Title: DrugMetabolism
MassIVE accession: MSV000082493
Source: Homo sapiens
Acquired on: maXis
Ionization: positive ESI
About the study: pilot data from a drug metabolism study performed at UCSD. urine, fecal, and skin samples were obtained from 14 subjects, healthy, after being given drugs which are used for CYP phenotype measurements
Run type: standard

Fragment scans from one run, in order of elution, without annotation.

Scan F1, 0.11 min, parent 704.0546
M/Z                RelativeIntensity
=====================================
644.012            1.000
645.012            0.215
603.031            0.045
604.930            0.040
503.692            0.036
641.517            0.033
637.685            0.029
667.359            0.028
682.759            0.027
530.882            0.026
80.941             0.024
360.009            0.024
567.414            0.024
474.746            0.022
642.044            0.022
679.987            0.022
229.022            0.021
312.842            0.021

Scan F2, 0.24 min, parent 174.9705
M/Z                RelativeIntensity
=====================================
174.970            1.000
156.969            0.079
152.943            0.066
156.953            0.050
158.928            0.043

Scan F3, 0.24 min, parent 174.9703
M/Z                RelativeIntensity
=====================================
174.970            1.000
156.957            0.256
170.966            0.111
151.015            0.074
133.948            0.071
159.961            0.067
129.013            0.054

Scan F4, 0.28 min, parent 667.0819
M/Z                RelativeIntensity
=====================================
622.024            1.000
623.033            0.201
609.030            0.110
338.115            0.075
553.860            0.072
582.207            0.069
644.008            0.069
80.940             0.066
554.198            0.066
355.359            0.063
444.910            0.063
625.770            0.060
622.683            0.056
624.777            0.050

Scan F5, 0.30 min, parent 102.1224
M/Z                RelativeIntensity
=====================================
102.123            1.000
88.018             0.116
97.011             0.035

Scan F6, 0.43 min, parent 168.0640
M/Z                RelativeIntensity
=====================================
168.064            1.000
84.954             0.127
162.003            0.109
140.066            0.079
140.948            0.065
143.967            0.062
102.958            0.052
105.029            0.052
105.959            0.052
151.107            0.052
85.956             0.042
144.003            0.040

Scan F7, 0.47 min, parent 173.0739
M/Z                RelativeIntensity
=====================================
173.076            1.000
150.013            0.155
128.946            0.126
132.903            0.080
157.082            0.080
101.053            0.069
167.971            0.066
122.027            0.063
105.028            0.057
143.994            0.057
154.965            0.057
112.033            0.054
123.941            0.049

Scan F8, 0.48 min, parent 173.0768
M/Z                RelativeIntensity
=====================================
173.074            1.000
150.013            0.140
146.960            0.132
128.949            0.115
84.953             0.101
167.966            0.091
122.014            0.056
162.004            0.054
156.067            0.048
132.011            0.045
159.967            0.041
117.950            0.037
140.944            0.034
143.994            0.030

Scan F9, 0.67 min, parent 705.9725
M/Z                RelativeIntensity
=====================================
644.020            1.000
645.011            0.179
219.912            0.055
644.106            0.053
564.802            0.051
365.147            0.050
602.017            0.050
646.021            0.048
626.757            0.037
533.986            0.034
644.192            0.034
337.107            0.033
518.847            0.033
557.002            0.033
611.752            0.028
478.968            0.026
562.012            0.026
440.842            0.025

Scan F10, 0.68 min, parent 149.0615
M/Z                RelativeIntensity
=====================================
131.999            1.000
105.029            0.849
113.935            0.566
112.989            0.415
135.962            0.340

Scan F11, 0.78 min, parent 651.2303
M/Z                RelativeIntensity
=====================================
337.104            1.000
338.110            0.317
622.031            0.101
325.873            0.064
546.804            0.050
388.861            0.048
421.122            0.043
235.962            0.041
447.036            0.039
296.033            0.033
339.105            0.033
335.066            0.031

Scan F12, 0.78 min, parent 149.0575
M/Z                RelativeIntensity
=====================================
149.056            1.000
138.024            0.107
131.999            0.104
105.021            0.074
106.940            0.049

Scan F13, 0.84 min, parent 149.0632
M/Z                RelativeIntensity
=====================================
131.998            1.000
146.032            0.500

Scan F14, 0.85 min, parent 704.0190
M/Z                RelativeIntensity
=====================================
644.010            1.000
645.013            0.233
602.026            0.069
622.029            0.066
646.006            0.039
453.900            0.029
522.746            0.028
592.787            0.028
432.937            0.027
650.015            0.027
478.979            0.026
365.121            0.025
604.059            0.025
641.000            0.023
644.491            0.023
429.984            0.022
581.016            0.022
597.765            0.022

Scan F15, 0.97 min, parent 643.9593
M/Z                RelativeIntensity
=====================================
640.996            1.000
602.033            0.278
520.768            0.178
302.966            0.136
520.889            0.136
270.952            0.131
437.085            0.115
640.007            0.110
337.102            0.105
641.498            0.105
544.788            0.099
551.461            0.094
632.297            0.094
402.822            0.089
523.834            0.084
636.133            0.084

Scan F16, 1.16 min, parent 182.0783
M/Z                RelativeIntensity
=====================================
182.082            1.000
159.966            0.537
154.081            0.243
141.957            0.237
136.072            0.167
164.072            0.127
157.969            0.095
177.981            0.091
156.088            0.074
100.971            0.070
156.971            0.056
99.945             0.048
155.083            0.048
166.082            0.048
120.960            0.042
169.183            0.042
152.948            0.040
159.932            0.040

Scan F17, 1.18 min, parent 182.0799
M/Z                RelativeIntensity
=====================================
182.078            1.000
154.084            0.406
159.966            0.406
141.955            0.263
136.072            0.157
113.958            0.079
131.974            0.064
105.033            0.060
177.980            0.057
123.942            0.053
156.008            0.053
141.920            0.051
155.086            0.044
90.942             0.040
97.966             0.033
142.959            0.033
148.977            0.033
111.959            0.031

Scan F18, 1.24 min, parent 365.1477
M/Z                RelativeIntensity
=====================================
287.071            1.000
191.114            0.685
328.258            0.685
225.846            0.629
264.055            0.629
291.105            0.629
323.926            0.629
360.679            0.629
287.853            0.600
307.857            0.543
342.879            0.543
299.947            0.514
317.839            0.486

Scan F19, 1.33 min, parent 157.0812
M/Z                RelativeIntensity
=====================================
157.080            1.000
106.987            0.156
124.998            0.151
124.970            0.125
153.001            0.110
142.979            0.090
133.979            0.082
153.958            0.079
132.013            0.072
135.940            0.072
78.991             0.064
115.965            0.056
113.076            0.054

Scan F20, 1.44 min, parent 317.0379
M/Z                RelativeIntensity
=====================================
149.058            1.000
105.030            0.140
150.061            0.128
136.032            0.066
264.879            0.049
151.070            0.045
315.182            0.045
157.080            0.043
195.943            0.039
213.007            0.039
250.936            0.037

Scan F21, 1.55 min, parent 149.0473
M/Z                RelativeIntensity
=====================================
105.041            1.000
124.006            0.571
84.955             0.547

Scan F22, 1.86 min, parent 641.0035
M/Z                RelativeIntensity
=====================================
641.003            1.000
568.215            0.559
510.818            0.542
602.034            0.475
80.939             0.424
622.009            0.407
287.954            0.390
497.825            0.390
530.864            0.390
424.925            0.373
490.153            0.339
506.886            0.339
317.992            0.305
501.330            0.305
518.788            0.305
580.751            0.305
252.983            0.288
435.975            0.288

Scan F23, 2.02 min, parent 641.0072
M/Z                RelativeIntensity
=====================================
602.034            1.000
431.048            0.286
522.846            0.244
412.982            0.235
241.003            0.227
449.459            0.219
539.019            0.210
388.981            0.193
540.008            0.193
562.128            0.193
453.060            0.185
487.993            0.185
140.931            0.177
337.003            0.177
476.852            0.168
603.017            0.168
460.802            0.160
561.888            0.160

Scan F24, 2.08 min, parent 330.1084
M/Z                RelativeIntensity
=====================================
184.059            1.000
268.107            0.742
149.057            0.530
138.051            0.464
269.110            0.244
312.099            0.220
166.047            0.195
313.097            0.151
120.041            0.127
185.063            0.108
241.097            0.074
253.082            0.064
244.259            0.055
313.140            0.055
105.030            0.049
275.945            0.045
139.056            0.044
149.182            0.044

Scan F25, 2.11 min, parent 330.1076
M/Z                RelativeIntensity
=====================================
184.058            1.000
138.052            0.766
268.110            0.529
149.060            0.316
312.097            0.203
269.108            0.161
166.049            0.124
120.039            0.103
313.113            0.103
286.121            0.100
185.056            0.092
226.161            0.068
247.085            0.068
121.025            0.066
139.056            0.066
199.067            0.063
271.964            0.063
287.127            0.063

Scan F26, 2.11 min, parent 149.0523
M/Z                RelativeIntensity
=====================================
105.024            1.000
131.996            0.666
104.003            0.600
107.943            0.489

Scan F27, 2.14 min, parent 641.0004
M/Z                RelativeIntensity
=====================================
640.996            1.000
602.027            0.861
566.931            0.209
345.975            0.177
367.194            0.171
524.777            0.171
468.694            0.165
83.015             0.146
302.859            0.139
543.815            0.139
622.027            0.139
206.964            0.133
412.944            0.127
454.808            0.127
538.031            0.127
337.113            0.120
400.122            0.120
482.797            0.120

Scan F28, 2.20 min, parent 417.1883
M/Z                RelativeIntensity
=====================================
220.088            1.000
238.098            0.502
325.137            0.136
221.093            0.101
239.095            0.035
327.134            0.022
196.055            0.021
219.078            0.020

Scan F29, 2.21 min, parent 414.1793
M/Z                RelativeIntensity
=====================================
220.091            1.000
323.128            0.616
325.134            0.565
244.096            0.514
235.088            0.459
217.068            0.436
238.101            0.407
243.090            0.153
198.107            0.138
327.137            0.097
290.083            0.090
324.111            0.090
166.046            0.084
332.136            0.074
316.132            0.072
221.101            0.069
336.141            0.069
196.062            0.059

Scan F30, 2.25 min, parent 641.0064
M/Z                RelativeIntensity
=====================================
602.026            1.000
540.002            0.223
346.915            0.202
469.450            0.171
641.010            0.150
291.876            0.145
449.138            0.135
539.746            0.135
429.853            0.130
448.800            0.124
468.799            0.124
522.699            0.124
569.742            0.124
416.877            0.119
391.097            0.114
408.054            0.109
464.012            0.109
494.868            0.109
